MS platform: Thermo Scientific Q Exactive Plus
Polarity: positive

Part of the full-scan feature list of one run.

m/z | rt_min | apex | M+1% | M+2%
595.6287 | 10.69 | 2.6e6 | - | -
590.6196 | 10.69 | 2.5e6 | 75 | -
541.3084 | 10.69 | 2.5e6 | 59 | -
586.6140 | 10.69 | 2.5e6 | - | -
586.3626 | 10.69 | 2.4e6 | 66 | -
582.1066 | 10.69 | 2.2e6 | 79 | -
578.1005 | 10.69 | 2.1e6 | 37 | -
577.8496 | 10.69 | 1.9e6 | 79 | -
572.3534 | 10.69 | 1.3e6 | - | -
532.7952 | 10.69 | 1.2e6 | 51 | -
572.1021 | 10.69 | 1.2e6 | 67 | -
568.0960 | 10.69 | 9.9e5 | - | -
563.8397 | 10.69 | 9.9e5 | - | -
563.5890 | 10.69 | 9.7e5 | 66 | -
582.8589 | 10.69 | 9.1e5 | - | -
559.3325 | 10.69 | 8.8e5 | 62 | -
567.8456 | 10.69 | 8.4e5 | 74 | -
559.5830 | 10.69 | 8.0e5 | - | -
587.1153 | 10.69 | 7.3e5 | - | -
557.8394 | 10.69 | 6.8e5 | 72 | -
393.2744 | 10.69 | 5.8e5 | - | -
787.1568 | 10.69 | 5.7e5 | 107 | -
466.0874 | 10.69 | 5.4e5 | - | -
605.7087 | 10.70 | 2.1e6 | 82 | -
598.8343 | 10.70 | 2.1e6 | 63 | -
590.3209 | 10.70 | 1.2e6 | 62 | -
600.0331 | 10.70 | 8.5e5 | - | -
581.0178 | 10.70 | 6.8e5 | - | -
163.0388 | 10.71 | 2.4e6 | 8 | -
569.0969 | 10.71 | 6.7e5 | - | -
605.8827 | 10.73 | 4.6e6 | 83 | -
587.6156 | 10.73 | 2.3e6 | - | -
587.3647 | 10.73 | 2.3e6 | 74 | -
601.8772 | 10.73 | 2.1e6 | 45 | -
593.3639 | 10.73 | 2.0e6 | - | -
606.6350 | 10.73 | 1.9e6 | - | -
597.6203 | 10.73 | 1.9e6 | - | -
597.3694 | 10.73 | 1.9e6 | 72 | -
601.6261 | 10.73 | 1.9e6 | 70 | -
593.1132 | 10.73 | 1.7e6 | 82 | -
